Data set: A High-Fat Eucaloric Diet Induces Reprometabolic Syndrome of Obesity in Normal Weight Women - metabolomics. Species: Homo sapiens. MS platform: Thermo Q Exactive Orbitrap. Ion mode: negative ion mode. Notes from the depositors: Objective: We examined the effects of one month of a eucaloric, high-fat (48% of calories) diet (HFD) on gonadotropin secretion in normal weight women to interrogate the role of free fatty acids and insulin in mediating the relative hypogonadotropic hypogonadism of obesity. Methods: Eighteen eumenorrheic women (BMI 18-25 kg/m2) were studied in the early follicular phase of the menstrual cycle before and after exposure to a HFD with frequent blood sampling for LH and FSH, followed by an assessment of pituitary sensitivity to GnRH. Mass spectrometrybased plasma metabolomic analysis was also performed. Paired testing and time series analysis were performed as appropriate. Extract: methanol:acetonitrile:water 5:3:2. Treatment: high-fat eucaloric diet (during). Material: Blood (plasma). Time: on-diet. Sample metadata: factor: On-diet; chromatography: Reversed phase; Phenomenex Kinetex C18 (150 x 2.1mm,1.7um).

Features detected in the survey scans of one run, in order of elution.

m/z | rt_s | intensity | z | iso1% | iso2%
209.004 | 228 | 7.7e4 | - | - | -
552.331 | 228 | 7.3e4 | - | - | -
227.922 | 228 | 5.5e4 | - | - | -
241.145 | 228 | 5.4e4 | - | - | -
276.992 | 228 | 4.5e4 | - | - | -
666.400 | 228 | 4.5e4 | - | - | -
221.082 | 228 | 4.4e4 | - | - | -
266.919 | 228 | 4.0e4 | - | - | -
189.016 | 228 | 4.0e4 | - | - | -
652.384 | 228 | 4.0e4 | - | - | -
84.989 | 228 | 3.9e4 | - | - | -
342.998 | 228 | 3.9e4 | - | - | -
299.045 | 228 | 3.9e4 | - | - | -
694.395 | 228 | 3.0e4 | - | - | -
347.003 | 229 | 3.4e5 | - | - | -
348.001 | 229 | 2.5e5 | - | - | -
172.997 | 229 | 1.6e5 | - | - | -
476.279 | 229 | 1.1e5 | - | - | -
170.006 | 229 | 8.2e4 | - | - | -
764.547 | 229 | 7.0e4 | 1 | 63 | -
786.530 | 229 | 6.9e4 | - | - | -
648.350 | 229 | 5.9e4 | - | - | -
638.278 | 229 | 5.8e4 | - | - | -
872.695 | 229 | 3.5e4 | - | - | -
171.047 | 229 | 4.8e4 | - | - | -
351.998 | 229 | 3.8e4 | - | - | -
297.154 | 229 | 3.4e4 | - | - | -
162.019 | 229 | 3.1e4 | - | - | -
119.034 | 229 | 4.5e5 | - | - | -
156.990 | 229 | 2.6e5 | - | - | -
142.974 | 229 | 1.6e5 | - | - | -
171.498 | 229 | 8.2e4 | - | - | -
171.138 | 229 | 4.9e4 | - | - | -
288.948 | 229 | 4.8e4 | - | - | -
506.326 | 229 | 4.7e4 | - | - | -
164.071 | 229 | 4.4e4 | - | - | -
239.078 | 230 | 3.8e5 | - | - | -
159.938 | 230 | 3.7e5 | - | - | -
177.967 | 230 | 3.5e5 | - | - | -
602.347 | 230 | 3.0e5 | 1 | 32 | -
581.366 | 230 | 2.2e5 | - | - | -
187.097 | 230 | 2.1e5 | - | - | -
156.944 | 230 | 1.4e5 | - | - | -
192.911 | 230 | 1.3e5 | - | - | -
761.582 | 230 | 1.0e5 | 1 | 51 | -
215.009 | 230 | 9.0e4 | - | - | -
157.086 | 230 | 7.4e4 | - | - | -
519.261 | 230 | 6.6e4 | - | - | -
241.092 | 230 | 6.0e4 | - | - | -
114.948 | 230 | 6.0e4 | - | - | -
131.070 | 230 | 5.8e4 | - | - | -
217.046 | 230 | 5.6e4 | - | - | -
223.020 | 230 | 5.5e4 | - | - | -
871.692 | 230 | 5.3e4 | - | - | -
115.002 | 230 | 5.1e4 | - | - | -
187.119 | 230 | 4.8e4 | - | - | -
199.170 | 230 | 3.4e4 | - | - | -
195.905 | 230 | 4.5e5 | 1 | 9 | -
221.958 | 230 | 3.9e5 | - | - | -
344.006 | 230 | 2.1e5 | - | - | -
165.018 | 230 | 1.1e5 | - | - | -
640.293 | 230 | 5.6e4 | - | - | -
203.030 | 230 | 5.4e4 | - | - | -
201.113 | 230 | 4.3e4 | - | - | -
99.007 | 230 | 3.9e4 | - | - | -
281.249 | 230 | 2.3e5 | - | - | -
500.279 | 230 | 2.2e5 | 1 | 32 | -
88.039 | 230 | 9.6e4 | - | - | -
279.233 | 230 | 7.4e4 | - | - | -
145.032 | 230 | 6.9e4 | - | - | -
114.055 | 230 | 5.6e4 | - | - | -
339.928 | 230 | 4.9e4 | - | - | -
171.019 | 230 | 4.6e4 | - | - | -
179.093 | 230 | 3.5e4 | - | - | -
144.044 | 230 | 3.4e4 | - | - | -
131.081 | 231 | 2.4e5 | - | - | -
198.931 | 231 | 8.1e4 | - | - | -
146.046 | 231 | 6.5e4 | - | - | -
151.070 | 231 | 5.2e4 | - | - | -
219.088 | 231 | 5.2e4 | - | - | -
160.070 | 231 | 5.0e4 | - | - | -
182.950 | 231 | 4.8e4 | - | - | -
126.055 | 231 | 4.7e4 | - | - | -
94.003 | 231 | 3.9e4 | - | - | -
325.185 | 231 | 3.8e4 | - | - | -
175.098 | 231 | 3.7e4 | - | - | -
145.061 | 231 | 1.2e5 | - | - | -
227.201 | 231 | 8.9e4 | - | - | -
143.070 | 231 | 8.4e4 | - | - | -
253.217 | 231 | 5.8e4 | - | - | -
521.276 | 231 | 5.3e4 | - | - | -
174.107 | 231 | 4.8e4 | - | - | -
113.023 | 231 | 4.7e4 | - | - | -
213.085 | 231 | 4.5e4 | - | - | -
183.934 | 231 | 4.4e4 | - | - | -
157.005 | 231 | 3.9e4 | - | - | -
176.894 | 231 | 3.7e4 | - | - | -
269.213 | 231 | 2.7e4 | - | - | -
81.044 | 231 | 1.6e5 | - | - | -
390.313 | 231 | 1.6e5 | - | - | -
